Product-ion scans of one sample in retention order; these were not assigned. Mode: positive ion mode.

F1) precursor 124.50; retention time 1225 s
15-100%: [58.0653 59.0499 59.0729 65.0393 72.0827 73.0655 77.0391 108.0837 114.0938 118.0870 121.0305 122.0979]
0-15%: [71.0787 79.0550 81.0732 93.0595 109.0135 121.0959]

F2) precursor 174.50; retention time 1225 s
15-100%: [73.0652 93.0678 102.0916 117.0646 121.0316 130.0669 135.0468 135.1009 149.0229 158.0964 158.1540 159.1589 163.0421 170.0962]
0-15%: [57.0699 123.1175 151.1045 156.0848]

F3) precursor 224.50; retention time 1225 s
15-100%: [91.0523 93.0707 131.0858 145.1016 149.0237 159.0651 205.1601 207.1732 217.1084 220.1813]
0-15%: [133.1001 135.0828 175.0753 177.0567 177.1296 203.1443 206.1597 219.2091]

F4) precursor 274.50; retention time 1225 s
15-100%: [149.0224]
0-15%: [55.0535 57.0693 69.0687 81.0685 95.0841 97.0999 121.0286 121.1008 135.1149 150.0265 201.0474 205.0858 219.2101 237.2216 256.2986 269.2482 270.2791]

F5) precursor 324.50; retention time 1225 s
15-100%: [111.1177 129.0183 139.0014 147.0819 157.0136 185.0805 217.0340 219.2095 237.2234 259.1557 263.2412 269.2513 281.2500 301.1378 304.2972 309.2410 319.2996 321.2419]

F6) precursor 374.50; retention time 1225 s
15-100%: [105.0689 129.0174 129.0530 133.0910 149.0230 167.0341 185.0798 195.1226 259.1544 333.2802 343.2591 347.2696 352.2647 355.0770 355.2677 357.2762 363.2961 369.1647]

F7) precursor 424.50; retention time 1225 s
15-100%: [129.0192 139.0037 157.0147 185.0824 186.0866 213.0773 217.0361 259.1566 273.1001 329.1615 361.2246 403.2354]
0-15%: [111.0092 130.0231 260.1604 269.1423 330.1658 362.2296]

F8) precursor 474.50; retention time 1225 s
15-100%: [105.0700 369.1670 389.3403 405.3378 411.3238 413.3404 429.3364 430.3401 431.3473 433.3396 445.1185 447.3455 448.3490 449.3604 463.3387 465.3586 466.3638 467.3741]

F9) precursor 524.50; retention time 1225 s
15-100%: [105.0694 249.1129 281.0532 369.1696 473.3626 489.2270 490.2326 501.3941 503.3152 504.3159 505.3341 507.3676 508.3770 509.3857 510.3901]
0-15%: [119.0496 513.3535 521.3225]

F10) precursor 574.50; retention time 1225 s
15-100%: [517.3869 535.3975 539.4147 550.6245 551.3597 553.4130 555.3606 556.4429 557.3660 557.4473 558.3760 559.3766 561.3561 561.4059 567.3137 570.4477 571.3378 572.3470]

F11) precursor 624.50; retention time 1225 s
15-100%: [355.0691 356.0725 357.0670 583.4445 591.4645 600.4616 601.4716 605.4470 609.4653 610.1851 611.1833 611.3322 612.1804 613.1855 614.4741 615.4764 621.3923 622.4016]

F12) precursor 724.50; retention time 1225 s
15-100%: [184.0718 425.2143 441.1863 701.4179 702.5328 703.5328 705.4585 709.4581 710.4484 711.4529 712.4405 713.4400 714.4261 714.5220 716.5268 719.4761 720.4625 722.4739]

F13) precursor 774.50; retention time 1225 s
15-100%: [184.0734 284.3257 298.3459 425.2116 757.4579 758.2159 758.4464 758.5551 759.2322 759.4919 760.0219 760.2242 760.5745 761.2022 761.5714 766.5196 767.5003 768.5072]

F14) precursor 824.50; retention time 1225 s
15-100%: [425.2141 426.2147 441.1870 442.1909]
0-15%: [403.2272 427.2168 437.2068 443.1869 444.1876 568.5258 802.4024 803.5306 810.5355 811.5078 813.5280 814.5587 815.4825 822.5726]

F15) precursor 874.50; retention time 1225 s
15-100%: [425.2189 441.1891 487.3414 488.3423 527.1944 850.5403 851.5457 853.5220 855.5651 856.5574 859.5070 861.5109 863.5500 866.4968 866.5562 869.5035 871.5803 872.4954]

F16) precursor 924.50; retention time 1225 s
15-100%: [489.2314 527.1824 528.1859 529.1808]
0-15%: [425.2180 441.1850 490.2350 491.2302 503.3124 505.3335 506.2571 511.2043 513.3562 530.1857 921.4980 922.0040 922.6332 922.9855]

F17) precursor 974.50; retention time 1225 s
15-100%: [369.1702 441.1874 489.2276 490.2291 505.3339 506.2510 507.2537 527.1775 559.2685 569.3246 953.4818 965.5124 969.5891 972.5432]
0-15%: [960.5844 964.2032 966.6688 967.6003]

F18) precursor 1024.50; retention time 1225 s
15-100%: [527.1841 528.1844 541.2740 1015.4304]
0-15%: [529.1970 531.3284 545.2988 1001.5867 1002.6777 1007.3320 1010.5913 1012.8763 1014.5698 1015.8418 1016.4245 1018.5242 1019.8833 1020.6772]

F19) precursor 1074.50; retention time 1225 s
15-100%: [547.3314 625.4611 1050.8849 1051.7073 1058.8135 1059.5577 1062.6472 1063.7111 1064.7067 1065.6301 1065.6929 1066.4512 1066.7000 1066.9536 1068.7811 1069.6392 1070.8392 1071.6455]

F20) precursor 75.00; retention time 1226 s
15-100%: [53.0022 59.0496]
0-15%: [50.0142 53.0394 55.0541 58.0296 58.0677 60.0482 61.0306 63.0232 65.0381 68.0544 68.9976 69.0458 70.0641 72.0419 72.0800 73.0649]

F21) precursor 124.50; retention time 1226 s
15-100%: [57.0707 58.0656 59.0505 65.0402 67.0529 72.0821 73.0652 77.0394 91.0543 92.0513 93.0591 106.0662 107.0738 108.0823 109.0837 118.0870 121.0314 122.0990]

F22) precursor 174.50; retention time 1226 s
15-100%: [73.0652 135.1031 149.0225 158.1535 162.1163]
0-15%: [59.0493 81.0684 91.0553 93.0682 102.0900 120.0784 130.0650 149.1149 153.0945 158.0942 163.0373 163.1227 171.1466]

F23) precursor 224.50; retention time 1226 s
15-100%: [93.0694 145.0998 149.0220 150.0261 159.0646 163.1467 177.0518 195.1202 205.1565 214.0879 220.1810 221.1866]
0-15%: [95.0840 119.0832 121.0992 133.0994 149.1320 219.1729]

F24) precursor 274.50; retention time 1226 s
15-100%: [149.0228]
0-15%: [55.0535 57.0691 69.0689 83.0849 95.0844 121.0282 121.1001 135.1157 149.1337 150.0266 205.0856 219.2108 237.2207 256.2999 263.2359 269.2478 270.2787]

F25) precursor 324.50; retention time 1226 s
15-100%: [95.0856 112.8951 129.0190 135.1165 139.0035 147.0812 157.0136 185.0811 217.0350 219.2124 237.2207 263.2379 269.2505 281.2492 304.3007 317.1200 319.2956 321.2395]

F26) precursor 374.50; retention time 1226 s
15-100%: [105.0707 129.0192 129.0539 133.0935 149.0244 185.0830 195.1240 259.1557 315.2706 331.2608 333.2823 347.2862 355.0782 355.2613 357.2805 360.3634 363.3029 369.1736]

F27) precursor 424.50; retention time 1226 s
15-100%: [129.0192 139.0038 157.0148 185.0818 186.0850 213.0777 217.0357 259.1552 273.0985 329.1616 330.1664 361.2246 403.2345]
0-15%: [111.0087 260.1590 269.1406 362.2287 415.2409]

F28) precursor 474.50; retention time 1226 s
15-100%: [105.0713 279.2326 387.3256 401.3372 403.3477 411.3263 413.3419 429.3374 430.3380 431.3506 433.3522 447.3473 448.3518 449.3618 463.3346 465.3545 466.3552 467.3700]

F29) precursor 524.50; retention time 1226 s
15-100%: [105.0698 249.1137 281.0541 369.1703 489.2270 490.2333 491.2312 501.3961 503.3151 505.3348 507.3618 510.3911]
0-15%: [473.3635 502.3965 504.3196 508.3791 509.3841 521.3253]

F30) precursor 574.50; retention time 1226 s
15-100%: [517.3941 535.4011 539.4196 550.6280 553.4161 555.3545 556.4446 557.3720 557.4470 558.3661 559.3818 561.3454 561.4094 563.3345 569.3159 570.4526 571.3402 572.3431]

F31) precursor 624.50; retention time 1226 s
15-100%: [221.0841 355.0720 356.0721 583.4470 600.4656 601.4705 603.4094 604.4351 605.4063 609.4702 610.1808 611.1867 612.1852 613.1930 614.4850 619.4050 621.3965 622.3979]

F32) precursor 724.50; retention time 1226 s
15-100%: [184.0723 425.2133 441.1868 701.3774 702.5400 703.3794 703.5468 709.4504 710.4479 712.4211 713.4311 714.4399 714.5315 715.5181 715.9978 716.5018 719.4966 721.4553]

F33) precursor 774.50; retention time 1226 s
15-100%: [184.0751 284.3316 298.3508 425.2155 441.1876 752.4741 753.4969 754.4612 757.4592 758.2261 758.5546 759.2248 759.4973 760.2347 766.5307 767.4936 769.5234 771.4357]

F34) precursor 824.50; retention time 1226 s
15-100%: [425.2159 441.1893 442.1931]
0-15%: [329.1637 403.2331 426.2207 427.2171 443.1900 444.1947 568.5374 803.5378 809.3771 810.5493 811.5233 812.5173 813.5555 814.5065 817.5040]

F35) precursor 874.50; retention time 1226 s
15-100%: [425.2171 441.1917 453.1992 465.3607 475.2742 487.3375 488.3440 853.5513 855.5457 856.5255 857.4257 857.5427 859.0884 859.5265 864.5121 866.4949 866.5642 870.4926]

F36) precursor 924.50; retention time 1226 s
15-100%: [527.1814 528.1839]
0-15%: [425.2160 441.1933 489.2326 503.3074 506.2571 507.2629 507.3628 511.2120 513.3524 529.1851 541.3884 868.9672 901.5876 902.8182 908.2524 922.0142]

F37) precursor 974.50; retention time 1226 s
15-100%: [369.1659 487.3406 489.2221 490.2332 506.2504 569.3309 712.3071 927.1988 951.4835 952.6099 953.5911 956.5750 963.6157 969.5667 969.6920]
0-15%: [507.2452 959.5551 964.5535]

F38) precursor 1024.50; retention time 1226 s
15-100%: [527.1854 528.1884]
0-15%: [529.1842 547.3265 1001.6262 1002.5073 1005.4841 1007.8860 1013.6335 1015.3825 1015.4996 1016.4161 1016.9092 1016.9404 1017.7106 1019.5219 1020.9615 1022.4647]

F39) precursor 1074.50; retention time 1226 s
15-100%: [1050.5488 1053.4713 1053.6923 1055.4910 1055.7368 1056.5997 1058.7417 1058.8916 1060.6018 1061.4344 1061.5494 1063.4138 1063.5120 1063.8191 1067.6248 1068.6652 1068.8365 1069.7140]

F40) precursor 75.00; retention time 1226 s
15-100%: [59.0497 69.0441]
0-15%: [51.0237 52.0354 53.0028 53.0395 56.0498 58.0292 58.0678 58.8663 60.0504 60.0818 61.0301 67.0551 68.0505 70.0662 72.0803 73.0649]

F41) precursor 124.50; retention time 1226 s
15-100%: [55.0546 58.0647 59.0495 59.0731 65.0380 67.0523 72.0822 73.0651 77.0394 79.0526 91.0553 93.0573 107.0699 108.0810 109.0100 118.0860 121.0267 122.0978]

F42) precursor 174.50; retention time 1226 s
15-100%: [55.0533 73.0636 93.0689 102.0900 135.0447 135.0996 149.0218 158.1531 163.1232]
0-15%: [122.0947 145.0953 150.0272 152.1429 158.0974 161.0926 162.1153 170.0937 172.1006]

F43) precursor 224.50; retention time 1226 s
15-100%: [93.0694 119.0850 121.1024 145.1003 149.0249 159.0672 205.1605 206.1645 207.1749 217.1115 220.1850]
0-15%: [81.0705 91.0554 107.0873 129.0687 173.0805 177.0566 219.1746]

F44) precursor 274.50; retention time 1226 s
15-100%: [149.0246]
0-15%: [57.0708 81.0704 93.0703 95.0860 107.0855 121.0301 121.1017 135.1175 150.0271 205.0872 219.2117 237.2228 245.2285 256.3009 263.2380 269.2485 270.2826]

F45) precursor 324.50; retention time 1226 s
15-100%: [121.1032 129.0202 133.1025 139.0039 147.0827 157.0151 185.0832 217.0382 219.2126 237.2263 263.2391 269.2480 281.2460 304.3020 309.2371 317.1187 319.2985 321.2419]

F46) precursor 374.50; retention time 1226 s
15-100%: [105.0704 129.0174 133.0890 149.0235 185.0807 195.1224 259.1537 315.2681 333.2783 345.2816 355.0775 357.2775 358.2885 360.3590 361.2859 363.2524 365.2791 369.1681]

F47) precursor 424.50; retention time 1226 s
15-100%: [129.0187 130.0225 139.0033 157.0138 185.0813 186.0850 213.0757 217.0349 259.1545 260.1590 273.0970 329.1599 361.2222 403.2337]
0-15%: [111.0085 269.1385 330.1638 415.2452]

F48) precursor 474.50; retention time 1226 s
15-100%: [105.0706 119.0497 369.1702 411.3261 429.3382 431.3513 447.3493 448.3498 449.3562 463.3448 465.3602 466.3580 467.3739]
0-15%: [387.3248 401.3436 413.3394 415.3367 430.3386]

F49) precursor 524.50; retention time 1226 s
15-100%: [105.0709 249.1149 369.1734 489.2300 490.2345 501.3961 503.3194 505.3347 507.3680]
0-15%: [119.0505 250.1190 281.0548 383.1510 491.2375 504.3247 509.3842 510.3946 513.3495]

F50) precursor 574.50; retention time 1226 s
15-100%: [133.0869 517.3878 519.4052 535.4037 537.4175 539.4158 550.6315 551.3832 553.4098 556.4414 557.3736 557.4480 558.3682 559.3669 561.4051 567.3023 570.4604 571.3456]

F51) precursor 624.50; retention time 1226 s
15-100%: [221.0842 355.0687 356.0709 589.4484 600.4656 601.4631 605.4029 607.4457 609.4690 610.1808 611.1755 612.1807 613.1765 614.4863 615.4704 619.3943 621.3941 622.3940]

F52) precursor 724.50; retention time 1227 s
15-100%: [184.0726 425.2196 441.1908 701.4139 702.5422 703.4200 703.5174 704.4140 709.4440 710.4580 711.4411 713.4260 714.5280 715.4557 715.5177 716.5156 718.5196 719.4596]

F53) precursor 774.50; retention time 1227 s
15-100%: [184.0753 284.3321 298.3487 425.2186 426.2242 441.1936 753.4618 758.2256 759.2171 759.2938 760.2065 760.5292 761.4199 761.5598 767.4855 768.4736 769.4940 771.5201]

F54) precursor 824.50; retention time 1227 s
15-100%: [425.2134 426.2178 441.1875 442.1907]
0-15%: [403.2321 404.2295 427.2192 443.1843 444.1938 568.5266 803.5461 805.4048 808.5446 810.5513 811.5178 813.4774 817.4470 821.5585]

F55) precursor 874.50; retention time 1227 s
15-100%: [425.2141 453.1940 527.1851 851.5703 852.5453 855.5446 856.5375 856.5751 857.5518 861.5383 864.6196 865.5968 866.5370 867.5278 868.5898 869.4052 869.5096 870.5289]

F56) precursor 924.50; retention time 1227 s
15-100%: [489.2216 527.1837 528.1873 529.1857]
0-15%: [425.2133 441.1870 490.2209 503.3204 506.2525 507.2555 511.2133 517.3016 527.3108 900.9889 906.2614 906.5393 913.4847 922.0139]

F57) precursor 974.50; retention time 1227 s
15-100%: [489.2294 490.2387 506.2548 507.2540 963.5898 965.5513]
0-15%: [369.1731 487.3290 501.2875 508.2660 557.3746 595.3259 950.6309 952.5477 953.5853 960.9366 966.6166 972.5215]

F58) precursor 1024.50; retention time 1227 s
15-100%: [527.1837 528.1890]
0-15%: [529.1831 547.2949 1001.5206 1003.6475 1006.5414 1007.0029 1008.5627 1009.6737 1010.7136 1012.7333 1015.3822 1016.4248 1017.4116 1018.5509 1019.5735 1020.6141]

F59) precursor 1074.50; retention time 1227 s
15-100%: [441.1945 581.2709 1053.5171 1054.7291 1055.4539 1055.6360 1056.5079 1057.3036 1060.3304 1060.6780 1061.6130 1063.5889 1064.5563 1064.8788 1065.0171 1070.6498 1071.5732 1071.7452]

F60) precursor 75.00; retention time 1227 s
15-100%: [53.0022 59.0491]
0-15%: [51.0236 52.0168 53.0381 54.0395 55.0540 58.0310 60.0525 60.0805 61.0297 65.0369 67.0530 68.0458 68.9983 69.0448 70.0648 72.0810]

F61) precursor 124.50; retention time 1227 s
15-100%: [58.0637 59.0477 59.0704 65.0370 72.0791 73.0637 77.0371 91.0521 108.0775 118.0839 121.0259 122.0950]
0-15%: [55.0529 93.0550 107.0680 109.0809 114.0874 119.0820]

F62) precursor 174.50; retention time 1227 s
15-100%: [73.0639 93.0634 135.0998 143.0747 149.0211 150.0269 158.0987 158.1522 162.1102 171.0959]
0-15%: [59.0481 91.0522 115.0499 135.0444 152.0673 159.1575 163.1234 172.1087]

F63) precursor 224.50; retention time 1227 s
15-100%: [95.0868 121.0303 121.1030 129.0697 131.0858 135.1199 149.0249 159.0666 169.1070 177.0568 204.1389 205.1582 207.1693 217.1084 219.1741 220.1815]
0-15%: [155.0733 161.1355]

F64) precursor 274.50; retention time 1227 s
15-100%: [149.0226]
0-15%: [55.0532 57.0689 69.0691 81.0689 95.0840 109.1009 121.0270 121.0993 135.1159 150.0259 163.1466 205.0856 219.2102 237.2212 256.2979 269.2498 270.2758]

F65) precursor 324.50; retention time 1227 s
15-100%: [129.0179 135.1150 139.0021 147.0774 151.1002 157.0112 185.0788 219.2113 237.2185 245.2251 263.2341 269.2461 281.2459 301.1403 304.2965 309.2398 319.2964 321.2337]

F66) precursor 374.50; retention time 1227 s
15-100%: [129.0168 129.0526 149.0219 185.0795 195.1218 259.1516 331.2586 333.2799 345.2829 347.2924 355.0702 356.0667 357.2787 360.3584 361.2726 363.2978 371.1002 371.3113]

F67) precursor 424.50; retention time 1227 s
15-100%: [129.0166 139.0014 157.0124 185.0796 186.0833 213.0745 217.0336 259.1524 273.0959 329.1593 361.2209 403.2308]
0-15%: [111.0065 260.1552 269.1369 330.1636 362.2249 415.2400]

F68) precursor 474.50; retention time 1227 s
15-100%: [105.0686 119.0490 369.1687 411.3280 413.3391 429.3365 430.3398 431.3473 433.3582 445.3251 447.3484 448.3452 449.3581 461.3243 463.3428 465.3593 466.3598 467.3707]

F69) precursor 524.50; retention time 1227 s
15-100%: [105.0698 249.1117 281.0516 369.1700 489.2263 490.2318 501.3931 502.3955 503.3125 504.3174 505.3299 507.3630 508.3804 509.3800 521.3200]
0-15%: [491.2356 510.3912 513.3594]

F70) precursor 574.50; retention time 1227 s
15-100%: [517.3884 519.4097 535.3979 539.4145 550.6347 551.3912 553.4156 555.3652 556.4435 557.3658 558.3724 559.3749 561.4083 565.3597 567.3260 569.3359 571.3418]
0-15%: [561.3132]

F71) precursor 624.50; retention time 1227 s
15-100%: [221.0839 355.0693 356.0693 357.0655 600.4626 601.4679 603.3961 605.4275 607.4423 609.4677 610.1780 611.1790 612.1800 613.1813 614.4791 619.4064 621.3912 622.3992]

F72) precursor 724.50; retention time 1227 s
15-100%: [184.0737 425.2158 441.1891 633.2819 702.5251 703.3837 703.5328 704.6002 708.4214 709.4610 711.4118 713.4399 714.5292 715.5425 717.5111 719.4760 721.5415 722.4893]

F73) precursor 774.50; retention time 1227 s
15-100%: [284.3311 298.3476 425.2113 441.1854 750.9719 752.5139 755.5609 757.4656 758.2311 758.4683 759.2326 759.4524 760.2141 760.5672 767.4969 768.4844 768.5222 772.5829]

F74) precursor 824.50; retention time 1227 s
15-100%: [425.2127 441.1865 442.1906]
0-15%: [403.2301 426.2196 427.2144 437.2121 439.8043 443.1896 444.1886 568.5302 802.4995 804.5444 811.5128 811.5996 812.5204 813.5873 820.5353]

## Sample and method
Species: Homo sapiens
Instrument: TripleTOF 5600+
Sample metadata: method: SWATH positive mode; material: serum; clinical group: NASH with hepatocellular carcinoma
Data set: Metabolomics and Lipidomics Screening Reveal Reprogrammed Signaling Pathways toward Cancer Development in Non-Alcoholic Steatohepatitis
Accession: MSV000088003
